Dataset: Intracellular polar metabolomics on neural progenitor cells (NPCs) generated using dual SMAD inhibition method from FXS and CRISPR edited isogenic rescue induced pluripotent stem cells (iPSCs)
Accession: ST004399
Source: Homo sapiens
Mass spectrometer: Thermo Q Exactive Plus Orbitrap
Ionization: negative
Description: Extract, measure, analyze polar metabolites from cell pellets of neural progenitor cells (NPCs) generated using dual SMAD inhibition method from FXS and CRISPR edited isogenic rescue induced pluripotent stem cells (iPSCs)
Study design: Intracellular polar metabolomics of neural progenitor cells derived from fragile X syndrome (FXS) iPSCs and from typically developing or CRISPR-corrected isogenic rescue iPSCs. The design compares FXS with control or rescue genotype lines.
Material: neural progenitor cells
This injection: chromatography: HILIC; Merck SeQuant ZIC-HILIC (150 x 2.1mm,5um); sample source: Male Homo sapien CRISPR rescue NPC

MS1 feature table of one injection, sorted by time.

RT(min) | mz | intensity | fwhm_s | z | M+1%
6.92 | 133.051 | 6.6e5 | 7 | - | -
6.92 | 94.976 | 2.0e5 | 6 | - | -
6.92 | 154.098 | 1.9e5 | 20 | - | -
6.92 | 76.003 | 1.8e5 | 7 | - | -
6.92 | 191.093 | 1.5e5 | 44 | - | -
6.92 | 172.108 | 1.2e5 | 14 | - | -
6.92 | 126.018 | 1.2e5 | 19 | - | -
6.92 | 172.992 | 1.1e5 | 11 | - | -
6.92 | 172.949 | 1.1e5 | 33 | - | -
6.92 | 188.093 | 1.0e5 | 27 | - | -
6.92 | 137.071 | 9.7e4 | 23 | - | -
6.92 | 207.066 | 8.1e4 | 17 | - | -
6.92 | 88.003 | 7.5e4 | 13 | - | -
6.92 | 139.003 | 6.9e4 | 17 | - | -
6.94 | 198.088 | 2.9e5 | 19 | - | -
6.94 | 172.950 | 1.2e5 | 6 | - | -
6.94 | 170.046 | 1.0e5 | 14 | - | -
6.94 | 206.030 | 9.4e4 | 19 | - | -
6.94 | 156.951 | 9.0e4 | 66 | - | -
6.94 | 171.999 | 8.6e4 | 10 | - | -
6.97 | 468.042 | 3.1e5 | 14 | 1 | 20
6.97 | 174.961 | 2.5e5 | 74 | - | -
6.97 | 253.086 | 1.7e5 | 17 | - | -
6.97 | 221.154 | 9.0e4 | 92 | - | -
6.97 | 390.065 | 1.9e5 | 17 | 1 | 13
6.97 | 455.188 | 7.5e4 | 14 | 1 | 20
6.99 | 238.081 | 1.3e5 | 13 | - | -
6.99 | 137.986 | 1.2e5 | 43 | - | -
6.99 | 215.093 | 9.9e4 | 21 | - | -
6.99 | 108.032 | 9.8e4 | 10 | - | -
6.99 | 246.099 | 7.5e4 | 56 | - | -
6.99 | 152.034 | 7.5e4 | 13 | - | -
6.99 | 136.990 | 7.0e4 | 9 | - | -
7.01 | 80.964 | 6.4e5 | 36 | - | -
7.01 | 77.968 | 5.2e5 | 141 | - | -
7.01 | 90.970 | 2.8e5 | 100 | - | -
7.01 | 215.067 | 1.9e5 | 16 | - | -
7.01 | 103.002 | 1.2e5 | 6 | - | -
7.01 | 134.016 | 7.2e4 | 6 | - | -
7.04 | 155.946 | 7.1e5 | 74 | - | -
